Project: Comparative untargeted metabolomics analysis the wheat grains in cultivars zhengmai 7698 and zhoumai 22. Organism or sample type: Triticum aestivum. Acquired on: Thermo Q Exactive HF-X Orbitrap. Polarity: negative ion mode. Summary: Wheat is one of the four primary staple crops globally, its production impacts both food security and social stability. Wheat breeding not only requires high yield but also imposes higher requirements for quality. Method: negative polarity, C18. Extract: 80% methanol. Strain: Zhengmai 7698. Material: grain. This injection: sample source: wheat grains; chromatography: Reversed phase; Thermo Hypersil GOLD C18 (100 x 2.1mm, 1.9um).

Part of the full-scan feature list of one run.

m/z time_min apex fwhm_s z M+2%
792.8607 8.83 3.7e6 69 - -
718.8562 8.83 2.6e6 107 - -
578.8691 8.83 1.9e6 62 - -
253.0927 8.83 1.6e6 5 - -
551.2994 8.83 1.3e6 4 1 -
293.2124 8.83 1.1e6 5 - -
699.3818 8.84 2.6e6 5 1 -
629.3156 8.84 2.2e6 4 - -
653.3763 8.84 2.1e6 4 1 -
306.0766 8.86 1.5e6 5 - -
112.9867 8.86 1.3e6 7 - -
438.2626 8.87 2.4e6 5 1 -
526.3151 8.87 1.6e6 5 1 -
635.4168 8.88 2.3e6 17 - -
597.2921 8.89 3.5e6 6 1 -
389.3062 8.89 2.5e6 5 1 -
786.8437 8.89 1.8e6 96 - -
799.2523 8.91 1.1e6 5 - -
663.2768 8.92 3.7e6 5 1 -
478.2947 8.92 2.6e6 5 - -
731.2646 8.92 1.4e6 5 - -
655.4222 8.92 1.1e6 4 - -
387.2178 8.92 1.0e6 4 - -
323.1896 8.93 5.6e6 5 1 -
355.3217 8.93 4.9e6 12 1 -
397.3685 8.93 1.5e6 18 - -
381.2623 8.94 1.3e6 11 - -
423.3094 8.94 1.2e6 11 - -
538.3150 8.95 8.1e6 7 1 -
768.2934 8.95 7.0e6 6 1 -
836.2806 8.95 4.9e6 6 1 11
313.2748 8.95 3.9e6 15 1 -
904.2680 8.95 3.3e6 6 1 -
972.2552 8.95 2.7e6 6 1 -
554.3014 8.95 2.5e6 7 1 -
1040.2422 8.95 2.1e6 5 1 -
584.2987 8.95 2.1e6 7 1 -
606.3028 8.95 1.2e6 8 - -
816.2160 8.96 6.4e6 8 - -
1257.8390 8.96 5.2e6 6 - -
1063.5982 8.96 3.8e6 3 1 -
1345.8935 8.96 2.9e6 6 1 52
1083.6626 8.96 2.8e6 4 1 -
1131.5850 8.96 2.2e6 5 1 -
505.2571 8.96 1.6e6 6 - -
1199.5714 8.96 1.6e6 6 1 -
1108.2298 8.96 1.5e6 6 - -
312.2907 8.96 1.4e6 9 - -
674.2229 8.96 1.4e6 7 - -
1326.8288 8.96 1.3e6 8 1 -
628.2191 8.96 1.3e6 6 - -
1151.6498 8.96 1.1e6 3 - -
534.2367 8.96 2.9e6 6 1 36
196.0373 8.96 1.4e6 5 - -
433.2360 8.97 5.7e6 5 - -
651.4114 8.97 5.7e6 6 1 -
975.5457 8.97 5.4e6 3 1 18
953.5633 8.97 3.6e6 4 1 -
952.1905 8.97 2.5e6 8 - -
1043.5319 8.97 2.4e6 5 1 -
457.2959 8.97 2.2e6 5 1 -
606.2368 8.97 1.8e6 5 1 -
784.5124 8.97 1.8e6 39 - -
1111.5203 8.97 1.4e6 5 1 -
602.2243 8.97 1.2e6 5 - -
1393.8115 8.97 1.2e6 6 - -
1267.5582 8.97 1.1e6 5 1 -
1179.5069 8.97 1.0e6 4 - -
610.2376 8.98 5.5e6 5 1 -
1258.8425 8.98 4.1e6 6 1 46
884.2031 8.98 3.9e6 7 1 -
992.6077 8.98 2.5e6 4 1 -
393.1718 8.98 2.1e6 9 - -
1020.1780 8.98 1.9e6 7 1 -
1325.8259 8.98 1.3e6 6 - -
560.2312 8.98 1.1e6 7 - -
696.2068 8.98 1.0e6 6 - -
746.2127 8.99 1.6e6 5 - -
1342.8883 8.99 1.1e6 6 1 -
121.0283 9.00 6.9e6 5 - -
678.2250 9.00 2.3e6 6 1 -
817.2194 9.00 2.0e6 8 - -
953.1936 9.00 1.3e6 6 - -
250.9646 9.00 1.1e6 138 - -
253.0927 9.01 6.9e6 5 1 -
257.2121 9.01 6.2e6 5 1 -
551.2993 9.01 5.9e6 4 1 29
558.2812 9.01 4.5e6 4 1 -
397.1350 9.01 3.7e6 5 1 -
697.3034 9.01 2.4e6 5 1 -
221.6398 9.01 1.7e6 9 - -
325.1995 9.01 1.4e6 4 - -
626.2687 9.01 1.3e6 5 - -
476.3533 9.01 1.2e6 6 - -
605.3545 9.01 1.1e6 4 - -
636.4202 9.01 1.1e6 6 - -
767.3689 9.02 5.1e6 5 1 -
643.2481 9.02 3.4e6 5 1 -
497.1417 9.02 1.7e6 5 - -
835.3566 9.02 1.5e6 4 - -
